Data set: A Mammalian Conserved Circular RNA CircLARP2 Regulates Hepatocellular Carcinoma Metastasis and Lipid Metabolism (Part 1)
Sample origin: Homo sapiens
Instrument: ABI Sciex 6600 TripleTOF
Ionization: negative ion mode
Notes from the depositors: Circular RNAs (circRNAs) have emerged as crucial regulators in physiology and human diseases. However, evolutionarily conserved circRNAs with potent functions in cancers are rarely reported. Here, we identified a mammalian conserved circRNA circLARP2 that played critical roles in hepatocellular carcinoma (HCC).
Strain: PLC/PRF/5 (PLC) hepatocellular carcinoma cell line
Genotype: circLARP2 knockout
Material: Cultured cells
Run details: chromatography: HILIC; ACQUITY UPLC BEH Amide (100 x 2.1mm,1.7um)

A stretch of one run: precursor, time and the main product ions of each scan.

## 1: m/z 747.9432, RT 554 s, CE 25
78.958   85; 152.995   11; 168.043   289; 283.265   16; 687.548   1000; 688.551   338

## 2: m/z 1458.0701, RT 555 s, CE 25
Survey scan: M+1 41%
164.056   48; 227.202   1000; 228.205   496; 229.210   68; 255.234   882; 256.236   408; 257.241   53; 373.311   44; 690.511   569; 691.513   856; 692.515   446; 757.306   45; 1214.423   64

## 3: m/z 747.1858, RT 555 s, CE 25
78.958   43; 152.996   12; 168.043   173; 283.266   26; 419.259   10; 687.548   1000

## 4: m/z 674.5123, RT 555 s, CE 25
140.012   55; 152.996   47; 196.037   48; 225.187   87; 227.202   139; 239.202   896; 241.218   401; 253.218   1000; 255.234   280; 267.234   127; 375.233   61; 438.260   60; 536.458   39; 674.508   609

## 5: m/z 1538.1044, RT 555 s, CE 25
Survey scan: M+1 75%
78.958   299; 152.995   448; 241.011   137; 283.266   866; 284.271   213; 419.259   503; 420.260   154; 437.267   209; 687.552   150; 688.550   139; 747.501   379; 748.504   370; 834.533   239; 835.538   1000

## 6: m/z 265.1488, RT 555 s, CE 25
96.959   72; 233.628   27; 265.149   1000

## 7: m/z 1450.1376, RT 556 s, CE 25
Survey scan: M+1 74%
78.958   36; 168.043   74; 687.548   1000; 688.553   32; 747.564   16

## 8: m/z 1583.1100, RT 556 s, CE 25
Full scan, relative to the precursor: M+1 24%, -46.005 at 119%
146.961   250; 174.956   1000; 227.202   778; 255.234   753; 256.236   176; 281.249   537; 282.252   182; 283.245   301; 327.234   554; 328.239   180; 690.511   534; 691.518   485; 816.557   459; 817.560   621

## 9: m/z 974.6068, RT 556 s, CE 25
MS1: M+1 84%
112.985   1000; 174.956   83; 299.813   36; 549.519   50; 702.527   42; 860.614   135; 882.573   50

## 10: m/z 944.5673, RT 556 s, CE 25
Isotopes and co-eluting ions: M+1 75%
94.118   55; 112.985   1000; 304.745   58; 507.448   59; 509.392   59; 513.539   57; 898.575   69

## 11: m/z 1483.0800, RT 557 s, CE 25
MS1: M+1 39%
168.043   43; 227.202   1000; 228.206   195; 253.218   88; 255.234   498; 256.237   126; 281.250   311; 282.252   72; 452.282   34; 689.556   36; 690.511   398; 691.514   341; 716.527   346; 717.531   381

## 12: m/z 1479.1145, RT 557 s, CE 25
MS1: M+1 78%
78.958   28; 168.043   81; 227.202   66; 253.218   13; 255.234   18; 281.251   43; 687.548   1000; 688.559   30; 713.562   14; 716.531   68; 747.560   16

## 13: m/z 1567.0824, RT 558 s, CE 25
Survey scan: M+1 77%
78.958   247; 152.996   431; 241.012   144; 281.249   264; 283.266   748; 284.269   165; 419.258   456; 420.260   133; 437.268   148; 747.503   312; 748.501   326; 834.533   255; 835.536   1000; 861.558   257

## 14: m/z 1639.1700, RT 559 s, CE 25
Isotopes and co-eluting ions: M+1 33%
89.024   304; 101.024   327; 146.961   501; 174.956   1000; 179.056   152; 227.203   200; 253.219   168; 255.233   151; 281.249   289; 301.900   259; 716.530   325; 717.533   303; 860.611   717; 861.617   688

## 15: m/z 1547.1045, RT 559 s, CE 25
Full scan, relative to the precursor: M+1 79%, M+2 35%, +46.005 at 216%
99.463   99; 112.985   1000; 253.219   215; 281.250   206; 506.765   121; 574.475   111; 664.164   125; 687.552   338; 755.538   146

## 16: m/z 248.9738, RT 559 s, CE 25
248.974   1000

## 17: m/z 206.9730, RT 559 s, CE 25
118.992   144; 162.983   1000; 195.073   17; 206.973   476

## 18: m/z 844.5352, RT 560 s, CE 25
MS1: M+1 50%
112.985   1000

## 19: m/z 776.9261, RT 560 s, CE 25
168.043   35; 224.069   22; 227.202   257; 228.205   22; 253.218   1000; 254.222   92; 255.234   471; 256.237   44; 281.250   359; 282.253   37; 452.281   16; 480.312   39; 716.527   363; 717.530   109

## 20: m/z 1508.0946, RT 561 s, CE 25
168.043   25; 224.070   17; 227.202   175; 253.218   836; 254.220   10; 255.234   379; 281.250   262; 452.282   13; 478.294   11; 480.311   47; 716.527   1000; 717.533   24; 776.549   43

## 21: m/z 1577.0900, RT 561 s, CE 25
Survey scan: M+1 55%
76.079   27; 84.757   30; 94.531   32; 95.354   30; 96.408   31; 103.324   29; 112.985   1000; 127.757   35; 275.324   33; 928.127   43

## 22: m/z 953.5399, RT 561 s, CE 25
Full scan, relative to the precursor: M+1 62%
152.995   78; 241.012   230; 260.814   53; 283.265   224; 303.233   182; 419.257   109; 581.316   126; 885.554   1000

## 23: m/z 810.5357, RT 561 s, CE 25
78.958   17; 152.995   23; 203.180   29; 257.228   181; 281.251   17; 283.265   21; 301.218   1000; 303.234   13; 305.250   17; 419.254   16; 448.322   40; 466.333   155; 723.503   26; 750.548   520

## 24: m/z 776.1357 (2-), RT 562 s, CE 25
168.043   28; 224.069   17; 227.202   147; 253.218   987; 255.234   417; 281.250   221; 452.281   13; 462.303   14; 478.298   18; 480.312   63; 716.527   1000

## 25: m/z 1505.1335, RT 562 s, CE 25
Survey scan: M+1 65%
78.958   55; 168.043   87; 213.537   20; 242.096   22; 253.216   80; 255.234   30; 281.250   29; 312.453   19; 361.659   21; 709.553   20; 713.563   1000; 714.566   33; 716.521   46; 1404.688   18

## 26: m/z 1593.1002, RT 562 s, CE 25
78.958   53; 90.656   10; 152.995   60; 161.081   11; 223.002   35; 241.013   171; 281.250   380; 286.983   13; 297.039   15; 417.243   113; 579.294   96; 597.314   16; 861.554   1000; 862.560   37

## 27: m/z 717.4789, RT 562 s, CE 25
78.958   14; 168.043   49; 224.070   31; 227.202   143; 228.206   68; 253.218   1000; 254.222   668; 255.234   423; 256.237   289; 281.250   187; 282.253   159; 479.302   10; 480.311   26; 481.315   45

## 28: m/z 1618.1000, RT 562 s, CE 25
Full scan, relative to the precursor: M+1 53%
78.958   92; 152.995   91; 223.001   63; 241.012   319; 283.265   283; 284.268   73; 303.234   275; 304.238   83; 419.259   118; 420.262   43; 581.313   99; 582.315   45; 885.553   851; 886.556   1000

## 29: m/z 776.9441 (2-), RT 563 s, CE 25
168.043   28; 224.069   16; 227.202   83; 228.205   11; 253.218   1000; 254.222   137; 255.234   376; 256.238   51; 281.250   165; 282.253   25; 462.301   11; 480.311   51; 716.527   637; 717.530   333

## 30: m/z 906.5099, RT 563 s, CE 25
89.024   79; 101.024   88; 118.966   49; 119.034   50; 146.961   304; 174.956   1000; 180.904   40; 243.841   41; 262.820   41; 301.904   82; 305.186   46; 860.609   166

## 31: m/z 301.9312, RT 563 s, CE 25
160.780   966; 185.858   1000

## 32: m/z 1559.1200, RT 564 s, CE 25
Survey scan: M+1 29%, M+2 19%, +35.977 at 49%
168.043   59; 227.202   86; 253.218   916; 254.221   239; 255.234   808; 256.238   135; 281.250   149; 303.234   1000; 304.238   280; 480.313   118; 716.527   555; 717.530   532; 766.543   536; 767.546   522

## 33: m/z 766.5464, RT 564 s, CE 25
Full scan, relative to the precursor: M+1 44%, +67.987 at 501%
168.043   40; 205.196   16; 224.070   32; 253.218   64; 255.234   500; 259.244   76; 277.220   12; 281.249   23; 303.234   1000; 305.250   15; 462.301   13; 480.312   79; 716.523   23; 766.543   143

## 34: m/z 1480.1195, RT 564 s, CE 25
75.986   54; 77.007   55; 168.043   134; 201.787   57; 253.218   157; 301.952   153; 687.549   1000; 688.552   792; 743.430   71

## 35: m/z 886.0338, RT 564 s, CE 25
78.958   162; 152.996   310; 223.002   220; 241.013   906; 259.245   98; 283.265   1000; 284.269   152; 297.039   128; 303.234   910; 304.237   165; 419.259   406; 420.261   82; 581.312   327; 582.314   85

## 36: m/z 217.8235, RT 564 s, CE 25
107.189   855; 133.433   1000; 134.824   835; 192.926   781; 208.317   919

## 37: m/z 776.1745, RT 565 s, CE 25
168.043   28; 224.070   13; 227.202   61; 253.218   1000; 255.234   386; 281.250   103; 301.951   11; 480.310   41; 716.527   384

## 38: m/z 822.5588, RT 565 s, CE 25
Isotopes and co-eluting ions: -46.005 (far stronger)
113.085   65; 174.017   54; 253.218   1000; 255.234   434; 281.252   77; 301.949   200; 303.235   108; 329.250   218; 355.803   51; 450.305   66; 716.527   616; 762.545   151

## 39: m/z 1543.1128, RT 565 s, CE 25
125.985   557; 253.219   947; 255.234   1000; 281.251   608; 301.220   678; 301.880   732; 455.033   551; 537.122   546; 701.167   655; 716.523   626; 717.531   604; 751.548   894; 1133.721   605; 1494.265   653

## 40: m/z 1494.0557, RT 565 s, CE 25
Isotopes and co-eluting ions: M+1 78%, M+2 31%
78.958   62; 140.011   90; 152.995   72; 229.195   57; 255.234   921; 256.236   58; 283.244   448; 327.190   57; 327.234   1000; 452.279   203; 673.479   54; 674.488   63; 761.524   44; 762.511   931

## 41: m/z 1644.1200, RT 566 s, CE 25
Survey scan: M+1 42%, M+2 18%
78.958   118; 152.996   124; 241.013   417; 283.265   332; 284.269   88; 303.234   278; 419.260   115; 581.312   134; 861.550   93; 862.560   114; 885.552   894; 886.556   1000; 911.568   104; 912.577   177

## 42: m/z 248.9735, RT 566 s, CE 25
202.117   9; 248.974   1000

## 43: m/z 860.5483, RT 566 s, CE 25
78.958   228; 89.024   281; 113.024   183; 152.995   724; 241.013   375; 281.249   766; 301.901   506; 309.282   1000; 339.858   194; 417.245   233; 445.275   585; 463.285   337; 773.517   417; 860.561   254

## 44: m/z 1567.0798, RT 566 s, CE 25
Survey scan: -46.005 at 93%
78.958   362; 152.996   653; 253.218   323; 280.734   332; 283.265   1000; 284.268   474; 301.862   358; 319.654   321; 419.258   633; 747.500   360; 748.502   443; 797.247   322; 835.537   661; 1523.558   333

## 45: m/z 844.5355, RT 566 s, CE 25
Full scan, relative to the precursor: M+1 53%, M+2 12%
112.985   1000; 220.005   17; 253.218   15

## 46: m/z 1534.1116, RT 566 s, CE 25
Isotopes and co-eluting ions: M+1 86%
168.043   24; 227.203   24; 253.218   1000; 255.234   207; 281.250   357; 460.286   11; 478.299   18; 480.308   30; 506.326   22; 716.527   449; 742.543   463; 743.545   12; 776.547   22; 802.557   17

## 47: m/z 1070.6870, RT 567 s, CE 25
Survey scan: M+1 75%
89.024   607; 101.024   502; 113.024   340; 119.035   196; 125.023   156; 137.097   151; 143.035   360; 161.045   641; 179.056   720; 221.067   318; 538.523   312; 622.785   156; 700.580   369; 1024.689   1000

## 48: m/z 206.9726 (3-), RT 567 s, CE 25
77.635   30; 118.992   104; 131.253   28; 162.983   1000; 206.973   648; 330.473   28

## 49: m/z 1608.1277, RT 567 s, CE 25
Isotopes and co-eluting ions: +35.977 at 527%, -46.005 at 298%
97.607   94; 255.234   502; 301.871   138; 303.234   1000; 305.992   103; 330.832   117; 766.543   775

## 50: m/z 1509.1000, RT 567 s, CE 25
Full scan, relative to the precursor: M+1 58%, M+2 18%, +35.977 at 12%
168.043   28; 227.202   39; 253.218   1000; 254.221   257; 255.234   439; 256.237   114; 281.250   75; 282.252   23; 480.312   41; 716.527   578; 717.530   540; 717.674   19; 776.546   25; 777.548   31

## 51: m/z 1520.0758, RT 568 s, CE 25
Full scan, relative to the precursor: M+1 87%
78.958   85; 140.011   55; 152.995   73; 255.234   763; 281.250   220; 283.243   309; 327.234   1000; 391.227   60; 452.279   169; 673.483   73; 674.486   101; 761.519   59; 762.512   649; 788.528   131

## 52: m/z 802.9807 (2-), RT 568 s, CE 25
168.043   29; 224.069   16; 253.218   1000; 254.221   75; 281.250   728; 282.253   63; 478.294   29; 488.319   16; 506.327   49; 742.542   736; 743.546   232

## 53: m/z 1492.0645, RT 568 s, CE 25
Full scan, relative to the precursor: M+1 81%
78.958   215; 152.995   361; 253.217   98; 255.234   777; 258.272   56; 281.250   354; 283.266   174; 391.226   576; 409.238   208; 417.244   146; 419.259   113; 437.266   70; 673.484   1000; 760.515   663

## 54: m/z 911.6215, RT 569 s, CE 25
78.958   214; 152.996   339; 223.002   245; 241.013   1000; 259.023   84; 283.266   567; 297.040   106; 303.234   384; 309.282   511; 329.250   461; 419.259   224; 445.275   197; 581.311   163; 607.329   166

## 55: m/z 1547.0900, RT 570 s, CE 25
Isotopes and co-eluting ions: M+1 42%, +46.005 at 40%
78.958   75; 140.011   89; 196.038   89; 229.197   80; 281.250   937; 282.253   242; 283.245   392; 284.247   146; 327.235   1000; 328.239   347; 478.297   132; 479.298   88; 788.527   532; 789.530   447

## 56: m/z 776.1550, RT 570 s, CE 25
168.043   24; 224.070   17; 227.202   21; 253.218   1000; 255.234   463; 281.249   29; 478.298   14; 480.311   47; 716.527   400

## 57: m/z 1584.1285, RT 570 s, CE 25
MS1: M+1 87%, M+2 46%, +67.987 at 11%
168.043   41; 224.071   31; 253.218   1000; 255.234   509; 259.243   53; 281.250   499; 303.234   870; 329.249   197; 368.333   36; 480.310   74; 716.528   329; 742.544   531; 766.543   430; 792.559   402

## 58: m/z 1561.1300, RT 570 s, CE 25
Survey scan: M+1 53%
168.043   24; 224.070   23; 253.218   1000; 254.221   229; 281.250   819; 282.253   219; 282.288   13; 478.294   25; 506.328   39; 507.333   15; 742.543   652; 743.546   596; 802.562   28; 803.564   25

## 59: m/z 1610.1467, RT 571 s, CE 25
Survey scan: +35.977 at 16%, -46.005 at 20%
168.044   61; 253.218   788; 253.248   57; 255.234   228; 281.250   1000; 285.260   44; 303.234   590; 303.270   49; 329.249   407; 506.327   98; 715.914   32; 742.542   696; 792.558   856; 1202.201   31

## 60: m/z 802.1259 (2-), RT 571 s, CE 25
168.043   22; 224.070   12; 253.218   917; 281.250   790; 460.284   12; 478.298   54; 488.317   11; 506.327   46; 742.543   1000

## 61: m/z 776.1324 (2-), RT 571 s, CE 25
168.043   18; 224.069   18; 227.202   18; 253.218   1000; 255.234   481; 281.249   23; 462.299   15; 478.300   17; 480.312   64; 716.526   908

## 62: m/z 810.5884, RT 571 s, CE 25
78.958   229; 152.995   519; 227.202   487; 255.234   469; 277.220   70; 283.265   1000; 301.218   269; 301.905   47; 303.233   282; 419.259   576; 437.269   276; 439.228   98; 723.499   431; 750.564   497

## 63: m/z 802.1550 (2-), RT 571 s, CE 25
168.043   14; 224.071   13; 253.218   803; 279.234   14; 281.250   703; 478.296   45; 488.317   15; 506.327   55; 742.543   1000

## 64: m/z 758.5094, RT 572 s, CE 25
119.893   25; 173.821   32; 196.040   37; 229.196   25; 251.202   1000; 283.244   227; 301.911   29; 302.966   27; 327.234   447; 430.273   43; 448.285   142; 464.319   76; 698.518   219; 758.514   133

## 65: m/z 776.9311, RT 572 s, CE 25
168.043   28; 224.070   15; 227.202   17; 253.218   1000; 254.222   83; 255.234   442; 256.237   36; 281.250   27; 480.310   47; 716.527   259; 717.530   80

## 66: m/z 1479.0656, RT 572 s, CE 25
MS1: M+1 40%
78.958   41; 255.234   138; 257.229   167; 281.250   310; 301.218   1000; 301.899   46; 302.222   253; 418.274   42; 436.285   198; 437.288   44; 687.549   108; 720.501   386; 721.503   385; 747.521   296

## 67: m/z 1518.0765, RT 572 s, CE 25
78.958   307; 152.995   488; 253.219   141; 255.234   573; 281.249   569; 283.266   259; 391.228   405; 409.238   148; 417.244   282; 419.259   208; 673.485   1000; 699.501   177; 760.517   553; 786.532   149

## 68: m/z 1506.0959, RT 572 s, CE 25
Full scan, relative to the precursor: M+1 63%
116.951   61; 152.995   77; 253.219   190; 255.234   362; 281.250   1000; 282.251   279; 301.221   82; 301.899   134; 687.546   271; 688.547   230; 714.570   64; 747.523   540; 748.521   465; 876.616   65

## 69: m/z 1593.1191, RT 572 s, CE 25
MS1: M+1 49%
152.996   293; 241.012   268; 253.218   637; 281.249   742; 282.252   227; 283.270   174; 327.235   566; 328.237   225; 419.259   182; 742.546   397; 743.545   430; 774.546   372; 775.551   438; 861.551   1000

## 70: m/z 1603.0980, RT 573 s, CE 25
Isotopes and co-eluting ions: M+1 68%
100.838   83; 112.985   1000; 127.758   75; 214.078   75; 253.220   120; 281.250   109; 301.951   129; 301.971   101; 315.239   78; 342.690   87; 817.464   82; 1063.751   84; 1467.236   88; 1554.286   105

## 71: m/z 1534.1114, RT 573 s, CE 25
168.043   22; 224.070   19; 253.218   1000; 254.222   15; 255.234   256; 279.235   33; 281.250   421; 478.296   20; 480.313   34; 506.327   25; 716.527   490; 742.543   491; 776.548   20; 802.565   20

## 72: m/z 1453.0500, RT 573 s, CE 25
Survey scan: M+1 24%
169.214   32; 203.180   44; 248.892   38; 257.228   180; 265.787   33; 301.219   1000; 302.221   289; 418.277   63; 436.284   169; 437.290   77; 525.446   31; 720.503   357; 721.506   387

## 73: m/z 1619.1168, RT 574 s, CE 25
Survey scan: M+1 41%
76.723   98; 109.883   94; 152.995   94; 231.852   112; 241.014   340; 279.236   116; 281.250   219; 283.265   133; 301.978   102; 307.265   201; 579.302   132; 861.551   726; 887.567   1000

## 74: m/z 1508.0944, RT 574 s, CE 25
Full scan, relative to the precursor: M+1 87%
168.043   30; 227.202   18; 253.218   1000; 255.234   373; 281.250   72; 282.253   19; 327.235   22; 480.312   58; 689.561   48; 690.570   53; 716.527   793; 717.536   26; 776.546   36; 788.524   18

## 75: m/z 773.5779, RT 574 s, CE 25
78.958   34; 152.995   65; 168.043   82; 171.006   15; 229.196   15; 281.250   1000; 283.243   43; 301.950   16; 327.234   139; 417.243   25; 464.315   35; 491.280   21; 509.293   25; 713.562   473

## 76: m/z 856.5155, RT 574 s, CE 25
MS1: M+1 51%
263.153   94; 281.250   809; 283.245   410; 301.949   108; 303.234   164; 304.236   114; 305.240   200; 327.234   1000; 788.516   554; 796.572   195

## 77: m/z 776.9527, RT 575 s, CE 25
168.042   29; 224.070   18; 253.218   1000; 254.221   130; 255.234   391; 256.237   48; 281.249   15; 480.311   51; 716.528   229; 717.530   99

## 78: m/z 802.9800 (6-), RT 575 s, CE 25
253.218   223; 254.220   22; 255.233   65; 279.234   172; 280.237   14; 281.250   226; 282.253   27; 478.295   11; 480.313   14; 506.327   14; 742.542   1000; 743.546   399

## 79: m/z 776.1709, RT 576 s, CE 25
168.043   25; 224.070   19; 227.201   17; 253.218   1000; 255.234   380; 281.250   15; 301.907   12; 462.304   11; 480.312   51; 716.528   347

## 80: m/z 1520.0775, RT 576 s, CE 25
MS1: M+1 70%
78.958   146; 152.996   201; 255.234   203; 281.250   1000; 282.252   127; 283.242   372; 327.234   995; 478.296   240; 674.485   166; 675.487   114; 700.509   85; 702.545   85; 762.516   156; 788.525   769

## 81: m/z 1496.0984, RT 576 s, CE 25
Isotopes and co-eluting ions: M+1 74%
241.218   645; 253.219   1000; 255.234   841; 277.217   230; 281.251   162; 301.953   198; 303.234   392; 305.251   144; 634.162   135; 704.523   751; 716.524   679; 738.512   313; 1111.820   140; 1268.890   133

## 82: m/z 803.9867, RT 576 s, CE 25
168.043   85; 253.218   621; 254.222   395; 255.234   448; 256.237   283; 279.234   1000; 280.237   746; 280.272   36; 281.249   605; 282.253   479; 283.258   40; 742.539   42; 743.546   661; 744.552   234

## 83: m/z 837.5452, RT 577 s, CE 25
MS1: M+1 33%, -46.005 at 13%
78.958   389; 152.995   803; 283.266   1000; 284.270   662; 328.237   198; 329.248   396; 330.252   279; 419.259   543; 420.262   419; 437.270   249; 438.270   182; 750.519   808; 777.562   268; 837.551   197

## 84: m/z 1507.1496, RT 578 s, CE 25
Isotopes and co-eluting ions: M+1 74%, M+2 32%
78.958   44; 168.043   87; 253.218   57; 255.234   32; 279.234   70; 281.249   39; 301.218   10; 689.563   1000; 690.570   28; 742.544   73; 749.583   22

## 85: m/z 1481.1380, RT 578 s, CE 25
78.958   44; 120.107   20; 168.042   90; 253.218   109; 255.234   28; 684.232   21; 689.563   1000; 716.526   72; 731.682   25; 748.482   24; 869.136   22

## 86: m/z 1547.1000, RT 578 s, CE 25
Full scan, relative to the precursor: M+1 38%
78.958   118; 98.187   108; 140.011   101; 140.430   100; 281.250   1000; 282.253   240; 283.244   288; 327.234   994; 328.239   399; 418.700   114; 478.296   202; 788.523   402; 789.531   533; 888.150   101

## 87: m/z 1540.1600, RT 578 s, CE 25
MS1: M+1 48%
78.958   125; 87.450   42; 112.073   47; 168.042   159; 193.010   45; 234.460   43; 244.173   44; 327.236   83; 680.381   47; 689.563   1000; 690.567   842; 774.542   88; 775.546   50; 1136.828   76

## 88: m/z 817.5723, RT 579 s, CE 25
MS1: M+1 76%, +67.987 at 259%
112.985   1000; 420.289   45; 576.249   38; 689.563   102; 696.049   43; 712.327   33; 801.393   41; 801.588   38

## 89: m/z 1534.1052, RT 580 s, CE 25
168.043   106; 253.218   1000; 255.234   591; 279.234   682; 281.250   255; 301.948   102; 327.235   81; 480.313   99; 689.562   466; 690.566   323; 698.564   55; 716.527   686; 742.542   746; 774.548   144

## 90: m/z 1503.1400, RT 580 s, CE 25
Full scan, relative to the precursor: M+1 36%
89.024   134; 253.219   409; 255.234   425; 279.234   1000; 280.237   276; 281.249   325; 282.254   135; 301.901   159; 536.509   180; 537.512   114; 698.563   365; 699.562   287; 742.541   695; 743.546   838

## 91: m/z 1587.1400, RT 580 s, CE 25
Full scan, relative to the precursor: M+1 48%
168.043   36; 253.218   189; 254.223   45; 255.233   184; 256.238   43; 279.234   1000; 280.237   305; 281.250   427; 282.255   131; 301.899   63; 742.542   290; 743.550   255; 768.559   282; 769.563   353
